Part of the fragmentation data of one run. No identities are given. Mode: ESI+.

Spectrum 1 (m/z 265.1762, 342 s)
Strong: 99.083 / 141.034 / 190.072 / 225.043 / 231.184 / 239.036 / 247.203 / 250.141 / 263.123 / 263.155

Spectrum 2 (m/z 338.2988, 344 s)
Strong: 160.864 / 174.143 / 185.788 / 195.240 / 214.918 / 219.137 / 229.112 / 232.957 / 239.189 / 243.211 / 245.229 / 291.253 / 298.189 / 299.249 / 305.231 / 308.197 / 309.292 / 312.179 / 321.300 / 336.223 / 336.296 / 338.302

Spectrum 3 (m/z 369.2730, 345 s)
Strong: 104.073 / 129.063 / 135.055 / 147.076 / 147.116 / 212.814 / 223.206 / 227.134 / 231.067 / 260.190 / 268.262 / 271.249 / 272.112 / 291.199 / 295.224 / 301.173 / 301.214 / 307.157 / 312.169 / 323.212 / 335.226 / 367.167

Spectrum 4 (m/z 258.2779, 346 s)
Strong: 133.091 / 151.856 / 157.123 / 172.113 / 194.915 / 217.086 / 223.201 / 239.146 / 240.234 / 242.104 / 256.295

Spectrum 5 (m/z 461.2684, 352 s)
Weak: 155.118 / 249.110 / 302.300 / 329.706 / 373.233 / 381.138 / 397.330 / 459.140
Strong: 124.098 / 144.028 / 261.135 / 273.161 / 295.015 / 299.152 / 299.183 / 327.145 / 355.121 / 393.136 / 395.183 / 459.252 / 459.737 / 461.265

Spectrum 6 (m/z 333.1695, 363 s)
Weak: 91.062 / 140.003 / 162.832 / 185.013 / 205.081 / 222.191 / 223.094 / 223.880 / 254.220 / 277.344 / 285.195 / 287.235 / 289.168 / 290.164 / 296.295 / 313.087 / 314.180 / 331.150
Strong: 253.213 / 289.283 / 313.183 / 331.220

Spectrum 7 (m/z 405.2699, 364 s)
Weak: 135.050 / 169.062 / 226.182 / 291.100 / 292.110 / 293.210 / 295.223 / 303.173 / 316.208 / 325.133 / 335.179 / 335.224 / 339.194 / 342.211 / 344.195 / 364.180 / 385.299 / 386.257 / 388.246 / 398.708 / 403.244
Strong: 405.274

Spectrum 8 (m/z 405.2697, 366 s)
Weak: 153.095 / 248.162 / 265.258 / 271.945 / 293.208 / 295.217 / 303.169 / 327.923 / 332.219 / 337.226 / 339.201 / 340.189 / 347.174 / 359.236 / 364.153 / 367.129 / 382.168 / 388.232 / 403.380
Strong: 196.092 / 403.247 / 405.271

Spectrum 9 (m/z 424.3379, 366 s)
Strong: 145.021 / 147.043 / 171.089 / 188.148 / 215.876 / 285.181 / 295.200 / 315.179 / 317.190 / 328.136 / 335.186 / 341.192 / 355.147 / 356.154 / 357.123 / 357.161 / 361.239 / 392.162 / 405.225 / 421.339 / 422.239 / 424.339

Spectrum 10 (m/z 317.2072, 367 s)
Weak: 106.056 / 117.057 / 171.863 / 172.947 / 173.133 / 252.207 / 265.115 / 269.107 / 273.137 / 273.185 / 274.250 / 282.091 / 298.230 / 300.202 / 300.211 / 300.331 / 301.217 / 305.193 / 315.193 / 315.229
Strong: 299.196 / 317.205

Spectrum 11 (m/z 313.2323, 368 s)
Weak: 106.087 / 107.998 / 109.105 / 117.057 / 132.919 / 133.107 / 152.153 / 155.145 / 158.012 / 161.132 / 233.234 / 248.209 / 257.168 / 265.177 / 271.135 / 286.787 / 310.283 / 310.315 / 311.127
Strong: 313.236

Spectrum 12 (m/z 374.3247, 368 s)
Weak: 129.078 / 133.080 / 357.326
Strong: 104.070 / 122.915 / 129.063 / 130.021 / 130.050 / 225.171 / 243.130 / 253.212 / 256.154 / 308.292 / 335.167 / 339.189 / 357.143 / 371.336 / 372.167 / 372.196 / 372.305 / 372.349 / 374.324

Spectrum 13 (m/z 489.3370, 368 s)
Weak: 133.077 / 135.052 / 226.963 / 233.058 / 236.147 / 259.234 / 263.158 / 269.992 / 293.206 / 301.149 / 324.175 / 331.182 / 350.888 / 357.146 / 360.724 / 371.908 / 373.237 / 408.194 / 465.937 / 471.007 / 471.924
Strong: 489.337

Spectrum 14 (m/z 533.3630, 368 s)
Weak: 113.023 / 162.941 / 227.194 / 260.106 / 289.178 / 307.174 / 315.186 / 315.663 / 357.123 / 382.273 / 393.247 / 401.926 / 490.593 / 498.857 / 509.965 / 510.284 / 513.946 / 514.281 / 519.516 / 531.310 / 531.373
Strong: 533.367

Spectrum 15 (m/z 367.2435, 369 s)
Weak: 143.105 / 237.165 / 240.083 / 266.241 / 303.256 / 320.224 / 324.756 / 330.180
Strong: 89.109 / 99.102 / 112.921 / 142.073 / 144.104 / 147.974 / 199.035 / 273.944 / 289.805 / 303.693 / 365.140 / 365.230 / 365.319 / 367.244

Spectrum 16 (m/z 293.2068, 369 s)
Weak: 90.978 / 121.055 / 144.989 / 167.108 / 174.156 / 178.078 / 179.140 / 191.139 / 203.891 / 226.951 / 247.228 / 272.165 / 278.223 / 278.887 / 285.161 / 288.887 / 291.195
Strong: 293.208

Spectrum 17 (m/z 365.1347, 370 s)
Weak: 84.072 / 112.088 / 128.911 / 158.964 / 159.165 / 179.036 / 264.018 / 274.152 / 295.857 / 298.148 / 300.160 / 317.172 / 317.204 / 324.168 / 327.887 / 339.180 / 345.218 / 359.244 / 362.283 / 363.248 / 363.352
Strong: 365.137

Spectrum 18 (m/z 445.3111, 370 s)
Weak: 152.841 / 173.975 / 235.125 / 249.141 / 274.709 / 282.108 / 297.053 / 327.203 / 349.272 / 363.318 / 375.282 / 378.326 / 383.157 / 387.208 / 401.080 / 402.173 / 427.202 / 429.269 / 442.265 / 443.230 / 443.330
Strong: 445.313

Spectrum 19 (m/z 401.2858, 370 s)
Weak: 401.285
Strong: 399.179

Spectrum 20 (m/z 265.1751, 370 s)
Weak: 116.982 / 133.158 / 191.184 / 249.223
Strong: 107.085 / 143.110 / 150.832 / 152.158 / 163.109 / 187.150 / 189.175 / 208.159 / 222.176 / 229.197 / 237.144 / 263.124 / 263.161 / 263.246 / 265.176

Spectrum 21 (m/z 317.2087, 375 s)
Weak: 74.974 / 98.930 / 119.084 / 189.082 / 198.126 / 218.198 / 234.165 / 245.217 / 257.752 / 277.218 / 307.788 / 315.133 / 315.158 / 315.264 / 315.349
Strong: 191.157 / 281.195 / 315.190 / 317.205

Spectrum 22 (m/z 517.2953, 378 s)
Weak: 99.043 / 103.056 / 226.945 / 253.229 / 287.144 / 295.234 / 309.197 / 381.295 / 387.243 / 401.180 / 430.201 / 437.289 / 475.345 / 513.960 / 514.434 / 514.966 / 515.152 / 515.301 / 515.793
Strong: 227.197 / 514.292 / 517.295

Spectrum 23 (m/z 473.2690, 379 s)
Weak: 119.084 / 227.194 / 228.206 / 286.184 / 288.241 / 294.212 / 366.184 / 393.156 / 396.268 / 398.279 / 407.278 / 456.363 / 457.491 / 459.349 / 470.282 / 470.925 / 471.282 / 471.310
Strong: 426.235 / 470.385 / 471.387 / 473.271

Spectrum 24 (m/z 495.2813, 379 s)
Weak: 331.211
Strong: 162.994 / 223.139 / 238.221 / 239.124 / 248.133 / 287.144 / 311.220 / 425.361 / 437.160 / 437.192 / 437.223 / 438.185 / 453.163 / 454.141 / 455.153 / 470.934 / 493.260 / 493.311 / 493.327 / 493.564 / 495.282

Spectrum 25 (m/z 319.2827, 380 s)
Weak: 100.948 / 111.114 / 113.909 / 133.077 / 169.199 / 175.158 / 185.848 / 221.740 / 238.169 / 251.989 / 253.226 / 263.194 / 278.236 / 279.197 / 280.189 / 291.127 / 303.235 / 306.320
Strong: 151.099 / 317.209

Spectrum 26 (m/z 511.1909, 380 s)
Weak: 106.072 / 131.042 / 193.013 / 227.196 / 257.146 / 281.169 / 365.145 / 378.365 / 393.183 / 427.288 / 434.236 / 485.269 / 491.364 / 495.268 / 508.788 / 509.312 / 511.193
Strong: 123.100 / 233.127 / 315.851 / 443.204 / 444.200

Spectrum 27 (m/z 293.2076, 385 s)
Weak: 95.051 / 112.858 / 142.087 / 152.902 / 158.961 / 163.144 / 165.166 / 175.116 / 176.115 / 177.158 / 187.948 / 218.060 / 235.094 / 250.097 / 273.094 / 274.237 / 277.221 / 291.042 / 291.114 / 291.188 / 291.232
Strong: 293.206

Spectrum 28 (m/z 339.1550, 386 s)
Weak: 75.034 / 94.082 / 132.981 / 142.938 / 173.801 / 191.170 / 209.231 / 216.051 / 226.223 / 227.056 / 253.244 / 266.225 / 274.850 / 276.824 / 281.175 / 283.151 / 301.211 / 324.322 / 337.107 / 337.160 / 337.244
Strong: 339.155

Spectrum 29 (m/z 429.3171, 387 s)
Weak: 133.089 / 175.135 / 207.101 / 213.750 / 243.121 / 281.249 / 301.332 / 319.227 / 329.164 / 339.147 / 368.286 / 372.180 / 384.194 / 395.254 / 403.232 / 427.233 / 427.244 / 427.362 / 427.393
Strong: 227.199 / 426.364 / 429.318

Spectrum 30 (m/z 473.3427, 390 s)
Weak: 120.907 / 160.965 / 227.230 / 245.155 / 253.207 / 270.139 / 270.971 / 273.180 / 281.179 / 332.277 / 337.229 / 339.165 / 355.264 / 376.763 / 409.196 / 425.287 / 457.308 / 470.368 / 471.111 / 471.265 / 471.312
Strong: 473.345

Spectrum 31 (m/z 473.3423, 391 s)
Weak: 99.087 / 227.197 / 262.126 / 306.129 / 323.194 / 341.185 / 349.213 / 355.215 / 359.304 / 389.263 / 407.160 / 425.172 / 427.074 / 431.106 / 441.763 / 457.334 / 459.298 / 470.936 / 471.137 / 471.263 / 471.345
Strong: 473.344

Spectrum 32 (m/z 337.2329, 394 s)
Weak: 109.030 / 163.895 / 191.019 / 266.169 / 281.706 / 292.191 / 293.202 / 295.169 / 296.178 / 301.729 / 317.257 / 319.205 / 321.307 / 334.949 / 335.126 / 335.218 / 335.247 / 335.260 / 335.274
Strong: 337.234

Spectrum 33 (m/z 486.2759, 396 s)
Weak: 106.074 / 133.084 / 145.025 / 202.954 / 294.018 / 344.235 / 389.204 / 399.901 / 411.305 / 413.317 / 423.151 / 437.248 / 446.283 / 453.235 / 463.256 / 465.293 / 470.377 / 472.711 / 483.273 / 484.011 / 484.283
Strong: 486.278

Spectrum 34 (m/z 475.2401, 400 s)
Weak: 169.044 / 183.101 / 222.141 / 249.186 / 250.179 / 251.197 / 260.017 / 358.886 / 368.290 / 405.024 / 409.200 / 409.688 / 424.748 / 424.778 / 425.276 / 438.260 / 439.511 / 444.263 / 451.263 / 451.936 / 461.839
Strong: 475.240

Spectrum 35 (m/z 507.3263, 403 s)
Weak: 93.999 / 111.921 / 133.107 / 135.113 / 149.126 / 215.079 / 225.105 / 239.140 / 279.167 / 280.339 / 299.362 / 313.979 / 361.303 / 381.191 / 421.209 / 495.281 / 501.328 / 504.345 / 504.963 / 505.299 / 505.767
Strong: 507.328

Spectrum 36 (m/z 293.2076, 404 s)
Weak: 80.876 / 112.932 / 177.158 / 180.934 / 181.049 / 185.178 / 198.951 / 209.191 / 219.211 / 233.000 / 241.046 / 243.177 / 249.169 / 250.189 / 256.741 / 261.222 / 271.194 / 276.804 / 287.222 / 291.128 / 291.189
Strong: 293.209

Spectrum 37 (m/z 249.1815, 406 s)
Strong: 103.850 / 107.085 / 109.101 / 121.106 / 125.140 / 181.132 / 203.911 / 227.088 / 231.220 / 233.188 / 245.108 / 247.097

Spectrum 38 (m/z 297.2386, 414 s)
Weak: 113.131 / 137.098 / 139.074 / 151.109 / 165.128 / 174.103 / 179.177 / 189.159 / 190.821 / 197.113 / 217.198 / 228.956 / 231.214 / 233.227 / 241.219 / 246.115 / 257.248 / 267.232 / 273.105 / 277.205 / 295.203
Strong: 297.240

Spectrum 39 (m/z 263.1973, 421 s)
Weak: 116.065 / 135.082 / 145.815 / 192.185 / 225.141 / 240.953 / 241.102 / 243.053 / 261.115
Strong: 263.194

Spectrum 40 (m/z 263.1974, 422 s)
Weak: 145.104 / 145.815 / 261.112 / 261.170 / 261.274
Strong: 157.829 / 195.101 / 200.176 / 231.087 / 263.196

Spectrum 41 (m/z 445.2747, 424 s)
Weak: 132.076 / 178.083 / 208.193 / 212.201 / 255.224 / 267.818 / 287.012 / 318.676 / 326.159 / 331.167 / 369.260 / 369.317 / 398.350 / 416.049 / 442.392 / 443.123 / 443.187 / 443.266 / 443.330 / 443.384 / 443.750
Strong: 445.276

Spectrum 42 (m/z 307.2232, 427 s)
Weak: 88.911 / 121.099 / 134.944 / 135.117 / 151.831 / 208.073 / 213.921 / 223.097 / 225.147 / 261.231 / 263.191 / 264.199 / 264.241 / 265.210 / 281.239 / 285.165 / 296.192 / 302.951 / 305.103 / 305.156 / 305.247
Strong: 307.223

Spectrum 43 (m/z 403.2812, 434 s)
Weak: 101.054 / 157.085 / 247.754 / 248.196 / 255.238 / 257.191 / 265.735 / 266.196 / 267.116 / 275.115 / 275.856 / 325.273 / 338.093 / 339.258 / 343.206 / 361.235 / 371.287 / 400.375 / 401.184 / 401.244
Strong: 401.315 / 403.280

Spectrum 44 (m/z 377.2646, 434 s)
Strong: 119.160 / 131.087 / 145.040 / 168.015 / 175.786 / 184.970 / 188.090 / 195.123 / 197.130 / 220.276 / 229.987 / 271.259 / 279.157 / 305.204 / 306.952 / 319.228 / 331.240 / 336.276 / 354.158 / 374.301 / 375.302 / 377.260

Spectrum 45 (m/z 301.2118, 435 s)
Weak: 107.085 / 177.163 / 187.076 / 189.129 / 192.182 / 206.892 / 211.179 / 219.202 / 219.228 / 229.185 / 251.099 / 255.180 / 263.200 / 273.220 / 294.298 / 299.152
Strong: 128.153 / 154.131 / 220.226 / 237.218 / 283.261 / 301.211

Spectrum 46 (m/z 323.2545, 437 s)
Weak: 124.083 / 141.990 / 143.131 / 185.831 / 191.143 / 219.217 / 224.917 / 225.042 / 235.864 / 246.075 / 253.216 / 257.210 / 275.190 / 279.160 / 281.756 / 283.868 / 285.178 / 285.258 / 302.687 / 321.187 / 321.243
Strong: 323.252

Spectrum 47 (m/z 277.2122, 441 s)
Weak: 123.116 / 157.132 / 219.229 / 224.950 / 275.133
Strong: 277.213

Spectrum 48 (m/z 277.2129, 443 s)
Weak: 91.052 / 141.123 / 143.074 / 147.118 / 208.892 / 219.169 / 238.117
Strong: 220.861 / 277.216

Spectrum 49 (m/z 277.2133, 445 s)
Weak: 136.037 / 137.903 / 149.097 / 149.129 / 154.989 / 197.166 / 201.155 / 237.226 / 238.227 / 243.071 / 250.163 / 261.224 / 272.266 / 275.223
Strong: 277.211

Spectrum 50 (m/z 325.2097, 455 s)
Weak: 93.067 / 117.929 / 145.090 / 177.160 / 190.017 / 211.787 / 237.222 / 237.993 / 245.229 / 256.715 / 263.242 / 277.212 / 279.230 / 280.772 / 296.244 / 309.299 / 310.767 / 321.347 / 323.033 / 323.126 / 323.247
Strong: 325.213

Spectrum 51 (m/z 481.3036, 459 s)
Weak: 142.936 / 201.065 / 217.132 / 235.128 / 247.053 / 266.166 / 283.265 / 305.725 / 371.214 / 413.249 / 437.310 / 463.813 / 466.870 / 470.312 / 472.750 / 476.314 / 478.787 / 479.228 / 479.334 / 479.794
Strong: 479.284 / 481.306

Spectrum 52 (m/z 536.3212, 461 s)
Weak: 115.074 / 127.112 / 132.097 / 135.117 / 149.128 / 167.142 / 191.184 / 221.225 / 251.236 / 252.241 / 256.256 / 269.248 / 270.249 / 281.257 / 309.152 / 309.275 / 310.315 / 335.251 / 362.238 / 375.239 / 533.632
Strong: 536.323

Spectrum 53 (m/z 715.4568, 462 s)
Weak: 107.085 / 176.068 / 311.283 / 347.268 / 348.246 / 389.231 / 458.330 / 460.232 / 491.272 / 543.619 / 574.844 / 589.288 / 603.441 / 647.323 / 659.380 / 678.503 / 689.079 / 712.941 / 713.466 / 713.937
Strong: 678.920 / 715.460

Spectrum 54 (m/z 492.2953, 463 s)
Weak: 95.084 / 186.086 / 217.103 / 230.962 / 309.281 / 310.276 / 318.957 / 350.184 / 361.404 / 362.730 / 365.194 / 366.267 / 417.231 / 427.213 / 435.368 / 441.394 / 457.261 / 489.258 / 489.323 / 489.856 / 490.374
Strong: 492.297

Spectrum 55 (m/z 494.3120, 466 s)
Weak: 220.938 / 309.276 / 313.214 / 313.757 / 357.210 / 357.797 / 359.195 / 381.188 / 381.274 / 382.281 / 429.245 / 440.321 / 441.349 / 455.136 / 474.153 / 491.254 / 491.391 / 492.521 / 492.663
Strong: 492.296 / 492.800 / 494.314

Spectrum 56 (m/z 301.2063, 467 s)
Weak: 116.984
Strong: 95.084 / 219.096 / 226.176 / 226.235 / 251.882 / 299.197 / 299.221

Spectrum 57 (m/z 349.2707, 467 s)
Weak: 154.821 / 251.878 / 252.147 / 259.052 / 275.739 / 275.765 / 301.214 / 306.024 / 307.248 / 309.289 / 312.123 / 326.242 / 328.024 / 341.795 / 344.372 / 346.236 / 346.380
Strong: 347.257 / 349.273

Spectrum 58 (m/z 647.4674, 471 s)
Weak: 211.920 / 246.221 / 271.062 / 301.184 / 337.090 / 339.231 / 351.224 / 367.163 / 373.264 / 393.175 / 423.151 / 437.164 / 527.404 / 579.391 / 584.403 / 607.436 / 616.975 / 644.526 / 644.728 / 645.387 / 645.543
Strong: 647.465

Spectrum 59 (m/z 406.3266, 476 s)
Weak: 127.168 / 132.837 / 177.105 / 197.130 / 206.162 / 221.166 / 250.182 / 321.172 / 360.322 / 361.345 / 362.333 / 378.152 / 384.265 / 387.188 / 389.789 / 397.426 / 403.216 / 404.276
Strong: 406.327

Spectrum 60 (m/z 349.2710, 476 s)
Weak: 83.926 / 121.058 / 160.943 / 199.257 / 226.098 / 235.785 / 275.046 / 284.275 / 286.898 / 298.695 / 299.328 / 301.208 / 305.231 / 307.370 / 321.126 / 329.168 / 345.063 / 345.244 / 347.176 / 347.260 / 347.719
Strong: 349.271

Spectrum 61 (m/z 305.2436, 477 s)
Weak: 105.072 / 130.080 / 138.069 / 147.130 / 187.133 / 271.240 / 289.290 / 303.121 / 303.159
Strong: 303.218 / 305.244

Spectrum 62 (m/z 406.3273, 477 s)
Weak: 121.038 / 173.073 / 195.125 / 196.787 / 221.169 / 226.026 / 246.128 / 250.182 / 263.165 / 280.712 / 339.232 / 340.237 / 357.225 / 360.101 / 360.324 / 361.325 / 377.924 / 384.967 / 403.320 / 404.286 / 404.313
Strong: 406.328

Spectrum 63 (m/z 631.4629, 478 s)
Weak: 350.169 / 430.913 / 601.272
Strong: 93.032 / 107.077 / 250.179 / 302.207 / 325.150 / 327.145 / 327.230 / 349.257 / 350.221 / 351.228 / 351.299 / 431.160 / 580.331 / 596.348 / 620.858 / 628.608 / 628.883 / 629.372 / 631.464

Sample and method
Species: Homo sapiens
Mass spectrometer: maXis
Preparation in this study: Skin swabs extracted in 50% ethanol, analysed by LC-MS/MS on a Bruker maXis qTOF.
Material: facial skin swab
Time: day 10
Dataset: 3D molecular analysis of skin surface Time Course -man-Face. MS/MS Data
